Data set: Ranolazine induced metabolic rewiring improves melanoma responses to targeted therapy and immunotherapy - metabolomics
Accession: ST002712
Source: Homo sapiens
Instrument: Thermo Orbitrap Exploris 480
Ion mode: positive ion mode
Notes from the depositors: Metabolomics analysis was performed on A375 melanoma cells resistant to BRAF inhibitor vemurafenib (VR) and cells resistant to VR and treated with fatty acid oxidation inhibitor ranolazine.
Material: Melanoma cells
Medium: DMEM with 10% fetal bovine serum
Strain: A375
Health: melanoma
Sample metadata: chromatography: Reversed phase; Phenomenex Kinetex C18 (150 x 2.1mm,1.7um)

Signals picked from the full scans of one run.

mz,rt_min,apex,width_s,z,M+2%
443.756,3.82,3.0e5,2,-,-
67.996,3.82,3.0e5,2,-,-
157.974,3.82,2.7e5,2,-,-
473.713,3.82,2.5e5,2,-,-
401.727,3.82,2.5e5,3,-,-
197.001,3.82,2.4e5,2,-,-
77.001,3.82,2.4e5,3,-,-
386.226,3.82,2.3e5,1,-,-
296.259,3.82,2.0e5,2,-,-
118.028,3.82,2.0e5,3,-,-
185.997,3.82,1.9e5,2,-,-
106.520,3.82,1.7e5,3,-,-
128.019,3.82,1.7e5,5,-,-
137.000,3.82,1.5e5,2,-,-
158.986,3.82,9.0e5,3,-,-
234.132,3.82,8.1e5,3,2,-
98.015,3.82,8.0e5,2,-,-
91.009,3.82,6.6e5,2,-,-
92.504,3.82,6.4e5,3,-,-
183.982,3.82,5.9e5,2,-,-
119.528,3.82,5.8e5,4,-,-
101.509,3.82,5.6e5,2,-,-
119.025,3.82,5.0e5,2,-,-
417.740,3.82,4.6e5,2,-,-
249.593,3.82,4.3e5,2,-,-
84.081,3.82,4.0e5,6,-,-
504.345,3.82,3.3e5,2,-,-
74.032,3.82,3.2e5,2,-,-
157.006,3.82,3.0e5,3,-,-
196.994,3.82,3.0e5,2,-,-
239.237,3.82,2.5e5,2,-,-
130.036,3.82,2.5e5,2,-,-
386.750,3.82,2.4e5,2,-,-
206.018,3.82,2.3e5,2,-,-
150.996,3.82,2.2e5,3,-,-
101.010,3.82,2.1e5,1,-,-
415.743,3.82,2.0e5,3,-,-
775.605,3.82,1.9e5,4,-,-
385.724,3.82,1.9e5,3,-,-
394.748,3.82,1.8e5,3,-,-
133.973,3.82,1.4e5,4,-,-
117.960,3.83,7.4e5,4,-,-
99.011,3.83,6.9e5,3,-,-
114.558,3.83,5.9e5,4,-,-
107.020,3.83,4.9e5,3,-,-
222.032,3.83,2.9e5,2,-,-
417.847,3.83,2.2e5,3,-,-
208.015,3.83,2.2e5,4,-,-
203.081,3.83,2.0e5,5,-,-
267.268,3.83,1.3e5,3,-,-
94.547,3.83,7.3e5,3,-,-
270.106,3.83,3.1e5,5,-,-
413.780,3.83,2.7e5,4,-,-
331.914,3.83,2.6e5,3,-,-
101.011,3.83,2.6e5,3,-,-
120.026,3.83,1.4e5,4,-,-
129.979,3.83,1.3e5,4,-,-
100.011,3.83,9.9e5,4,-,-
123.040,3.83,8.7e5,5,-,-
185.983,3.83,8.7e5,4,-,-
154.486,3.83,6.5e5,3,-,-
400.271,3.83,4.9e5,4,-,-
127.979,3.83,4.8e5,2,-,-
312.943,3.83,4.5e5,4,-,-
102.533,3.83,3.7e5,5,-,-
102.553,3.83,3.6e5,3,-,-
92.006,3.83,3.6e5,3,-,-
296.966,3.83,3.3e5,4,-,-
96.961,3.83,2.7e5,3,-,-
131.033,3.83,2.7e5,4,-,-
152.036,3.83,2.4e5,2,-,-
391.781,3.83,2.1e5,3,-,-
413.279,3.83,1.9e5,4,-,-
318.887,3.84,7.1e5,3,-,-
83.038,3.84,4.1e5,3,-,-
174.999,3.84,4.1e5,3,-,-
74.032,3.84,3.7e5,2,-,-
255.939,3.84,3.3e5,4,-,-
144.957,3.84,2.8e5,3,-,-
83.039,3.84,2.0e5,3,-,-
124.041,3.84,1.9e5,2,-,-
104.030,3.84,7.6e5,4,-,-
110.025,3.84,5.0e5,4,-,-
74.531,3.84,4.0e5,5,-,-
96.553,3.84,3.2e5,3,-,-
138.495,3.84,1.6e5,4,-,-
399.770,3.85,8.5e5,3,-,-
123.049,3.85,4.9e5,4,-,-
185.023,3.85,1.9e5,4,-,-
184.485,3.85,1.8e5,3,-,-
249.939,3.85,9.2e4,4,-,-
83.536,3.85,4.7e5,4,-,-
143.997,3.85,4.4e5,5,-,-
234.957,3.85,4.0e5,5,-,-
412.777,3.85,3.7e5,3,-,-
193.930,3.85,2.6e5,3,-,-
103.032,3.85,2.0e5,4,-,-
262.120,3.85,2.0e5,4,-,-
205.632,3.85,1.9e5,2,-,-
392.762,3.85,1.2e5,2,-,-
70.013,3.86,8.3e5,5,-,-
157.988,3.86,4.5e5,6,-,-
111.541,3.86,3.0e5,2,-,-
131.055,3.86,2.8e5,4,-,-
282.910,3.86,1.7e5,4,-,-
169.046,3.86,1.6e5,3,-,-
386.761,3.86,1.6e5,3,-,-
226.146,3.86,1.5e5,3,-,-
78.999,3.86,1.5e5,3,-,-
133.033,3.86,1.4e5,2,-,-
108.518,3.86,9.5e4,2,-,-
142.123,3.86,8.5e4,3,-,-
91.028,3.86,5.2e5,4,-,-
97.991,3.86,4.3e5,5,-,-
149.953,3.86,1.1e5,2,-,-
184.028,3.86,9.0e4,2,-,-
116.962,3.87,2.1e5,3,-,-
115.016,3.87,1.3e5,3,-,-
84.028,3.87,1.0e5,4,-,-
100.513,3.87,9.6e4,2,-,-
182.962,3.87,9.1e4,5,-,-
192.976,3.87,7.5e4,6,-,-
82.022,3.87,7.2e5,5,-,-
104.542,3.87,6.5e5,5,-,-
83.517,3.87,2.6e5,6,-,-
79.018,3.87,2.5e5,5,-,-
93.504,3.87,1.9e5,4,-,-
125.055,3.87,1.7e5,4,-,-
261.888,3.87,1.2e5,2,-,-
173.030,3.88,4.4e5,9,-,-
302.914,3.88,1.9e5,2,-,-
170.961,3.88,1.9e5,4,-,-
89.011,3.88,1.8e5,2,-,-
74.034,3.88,1.4e5,2,-,-
218.984,3.88,1.3e5,4,-,-
348.070,3.88,1.3e5,2,-,-
176.952,3.88,9.7e4,5,-,-
381.131,3.88,9.1e4,11,-,-
124.544,3.88,9.0e4,3,-,-
106.520,3.88,7.4e4,2,-,-
177.958,3.88,7.0e4,5,-,-
174.953,3.88,9.3e5,4,-,-
139.018,3.88,5.4e5,5,-,-
131.930,3.88,3.6e5,6,-,-
174.957,3.88,3.1e5,4,-,-
137.037,3.88,2.9e5,1,-,-
132.004,3.88,2.4e5,13,-,-
92.522,3.88,2.1e5,3,-,-
133.927,3.88,1.2e5,3,-,-
91.024,3.88,9.5e4,2,-,-
213.983,3.88,3.2e5,6,-,-
150.014,3.88,1.8e5,14,-,-
224.989,3.88,1.1e5,5,-,-
126.990,3.88,1.0e5,4,-,-
119.547,3.89,7.0e4,2,-,-
155.975,3.89,6.2e4,2,-,-
201.976,3.89,1.7e5,5,-,-
308.858,3.89,1.1e5,2,-,-
103.051,3.89,7.8e4,7,-,-
113.547,3.89,6.3e4,2,-,-
86.060,3.89,5.8e4,5,-,-
99.014,3.90,8.8e5,4,-,-
217.105,3.90,1.0e5,5,-,-
142.976,3.90,8.3e4,2,-,-
199.975,3.90,2.2e5,5,-,-
112.021,3.90,1.5e5,2,-,-
203.971,3.90,9.7e4,3,-,-
354.932,3.91,6.7e4,4,-,-
149.988,3.91,7.5e5,5,-,-
193.989,3.91,7.0e4,9,-,-
126.972,3.92,9.5e5,9,-,-
193.504,3.92,1.0e5,7,-,-
150.988,3.92,8.8e4,9,-,-
155.003,3.92,7.9e4,8,-,-
75.055,3.92,4.9e4,3,-,-
227.201,3.92,4.8e4,2,-,-
299.278,3.92,4.6e4,2,-,-
162.076,3.92,4.6e4,8,-,-
125.530,3.92,2.3e5,8,-,-
114.017,3.92,1.5e5,2,-,-
69.994,3.92,6.2e4,4,-,-
125.964,3.92,9.3e4,9,-,-
102.509,3.92,5.6e4,2,-,-
159.113,3.93,9.2e5,8,-,-
94.547,3.93,2.0e5,2,-,-
116.015,3.93,5.0e4,2,-,-
172.991,3.93,8.9e4,8,-,-
111.530,3.93,6.1e4,6,-,-
163.046,3.94,5.9e4,9,-,-
112.520,3.94,1.9e5,3,-,-
113.029,3.94,8.0e4,1,-,-
90.507,3.95,1.0e6,5,-,-
166.991,3.95,7.7e4,8,-,-
299.110,3.95,5.2e4,4,-,-
167.999,3.95,9.8e5,9,-,-
171.101,3.95,5.0e4,3,-,-
112.112,3.95,4.8e4,2,-,-
105.016,3.96,2.3e5,8,-,-
96.011,3.96,1.7e5,6,-,-
115.527,3.96,7.6e4,7,-,-
183.138,3.96,6.0e4,4,-,-
99.081,3.96,5.2e4,4,-,-
94.547,3.96,1.7e5,5,-,-
307.511,3.96,1.0e5,8,-,-
118.050,3.96,4.9e4,9,-,-
396.544,3.96,4.5e4,2,-,-
359.149,3.97,1.9e5,41,1,-
168.999,3.97,1.4e5,7,-,-
181.996,3.97,1.3e5,9,-,-
140.951,3.97,1.2e5,8,-,-
247.943,3.97,1.3e5,7,-,-
114.017,3.97,5.2e4,2,-,-
312.253,3.97,4.8e4,37,-,-
116.976,3.97,4.7e4,7,-,-
166.107,3.97,4.3e4,14,-,-
199.029,3.97,6.1e5,9,1,-
127.972,3.97,1.2e5,9,-,-
113.029,3.97,7.0e4,1,-,-
179.991,3.97,5.4e4,11,-,-
549.960,3.97,5.2e4,5,-,-
325.921,3.98,5.9e4,6,-,-
197.154,3.98,5.4e4,2,-,-
286.997,3.98,6.5e4,10,-,-
106.992,3.98,6.3e4,10,-,-
231.971,3.98,5.7e4,8,-,-
175.131,3.98,4.6e4,10,-,-
176.013,3.99,4.5e5,10,-,-
577.967,3.99,1.1e5,8,-,-
111.023,3.99,5.4e4,3,-,-
163.018,3.99,5.0e4,9,-,-
101.060,3.99,4.6e4,2,-,-
171.034,3.99,1.4e5,9,-,-
130.008,4.00,5.6e5,14,-,-
417.549,4.00,1.2e5,6,-,-
204.045,4.00,5.9e4,11,-,-
549.972,4.01,7.2e4,9,-,-
175.018,4.01,7.2e4,7,-,-
113.029,4.01,5.4e4,9,-,-
432.026,4.01,9.1e4,12,-,-
148.019,4.01,2.0e5,12,-,-
161.050,4.02,1.6e5,16,-,-
89.011,4.02,5.3e4,4,-,-
99.512,4.04,6.3e5,1,-,-
299.277,4.04,4.9e4,22,-,-
111.023,4.04,4.8e4,3,-,-
227.411,4.05,8.2e4,3,-,-
427.220,4.05,5.9e4,24,-,-
91.024,4.06,4.7e4,2,-,-
99.512,4.06,5.8e5,5,-,-
171.101,4.06,4.5e4,9,-,-
376.176,4.07,5.2e4,24,-,-
536.166,4.08,7.1e4,12,-,-
179.064,4.08,4.5e4,7,-,-
301.976,4.10,4.4e4,12,-,-
301.474,4.12,2.5e5,19,-,-
321.987,4.12,1.9e5,19,2,-
94.547,4.12,8.0e4,7,-,-
138.480,4.14,5.3e4,10,-,-
93.004,4.15,1.1e5,12,-,-
578.914,4.15,9.8e4,19,-,-
113.517,4.15,9.3e4,12,-,-
171.102,4.15,4.7e4,8,-,-
99.512,4.15,4.8e5,2,-,-
227.410,4.16,1.0e5,5,-,-
190.993,4.16,6.7e4,26,-,-
112.520,4.17,4.6e4,5,-,-
611.185,4.17,4.4e4,22,-,-
102.010,4.18,4.6e4,14,-,-
250.612,4.18,4.6e4,3,-,-
94.003,4.19,5.4e4,16,-,-
155.993,4.19,5.3e4,4,-,-
183.988,4.19,4.7e4,1,-,-
99.512,4.20,4.8e5,6,-,-
114.517,4.20,4.5e4,12,-,-
90.507,4.21,2.7e5,18,-,-
171.102,4.23,5.7e4,4,-,-
194.115,4.26,3.5e5,63,-,-
171.101,4.28,4.6e4,3,-,-
99.014,4.28,1.7e5,2,-,-
403.219,4.29,4.8e4,4,-,-
171.101,4.31,4.7e4,3,-,-
99.512,4.35,4.4e5,19,-,-
227.409,4.36,8.8e4,4,-,-
98.014,4.36,4.6e4,22,-,-
88.023,4.39,4.4e4,2,-,-
227.410,4.40,8.7e4,3,-,-
99.014,4.42,1.8e5,4,-,-
110.522,4.42,1.4e5,2,-,-
88.023,4.42,5.0e4,3,-,-
110.522,4.44,1.3e5,1,-,-
110.522,4.46,1.2e5,3,-,-
90.008,4.51,1.7e5,4,-,-
185.117,4.51,4.6e4,4,-,-
88.023,4.51,4.6e4,6,-,-
110.522,4.52,1.0e5,9,-,-
99.014,4.52,1.8e5,9,-,-
90.009,4.54,1.4e5,10,-,-
88.023,4.54,6.0e4,5,-,-
185.117,4.55,4.6e4,8,-,-
99.014,4.60,1.4e5,2,-,-
99.014,4.62,1.3e5,1,-,-
116.524,4.63,4.8e4,12,-,-
99.014,4.64,1.3e5,2,-,-
235.206,4.64,4.4e4,40,-,-
185.117,4.65,5.1e4,2,-,-
99.014,4.67,1.4e5,2,-,-
110.522,4.67,7.0e4,12,-,-
88.023,4.67,6.5e4,5,-,-
227.407,4.69,7.7e4,5,-,-
99.014,4.70,1.4e5,1,-,-
90.008,4.70,1.1e5,2,-,-
99.014,4.73,9.1e4,1,-,-
90.008,4.74,1.2e5,2,-,-
99.014,4.75,1.3e5,2,-,-
88.023,4.75,6.5e4,2,-,-
159.102,4.76,4.7e4,4,-,-
99.014,4.79,1.2e5,1,-,-
90.008,4.79,1.1e5,4,-,-
185.117,4.79,4.8e4,6,-,-
88.023,4.80,8.1e4,5,-,-
99.014,4.80,1.4e5,4,-,-
185.117,4.83,4.8e4,2,-,-
90.008,4.83,1.3e5,1,-,-
185.117,4.85,4.4e4,1,-,-
90.008,4.86,1.1e5,2,-,-
227.410,4.86,7.7e4,6,-,-
90.008,4.89,1.1e5,2,-,-
99.014,4.90,1.2e5,2,-,-
111.521,4.90,4.7e4,6,-,-
88.023,4.92,7.1e4,4,-,-
99.014,4.92,1.2e5,2,-,-
99.014,4.94,1.1e5,2,-,-
88.023,4.96,6.4e4,4,-,-
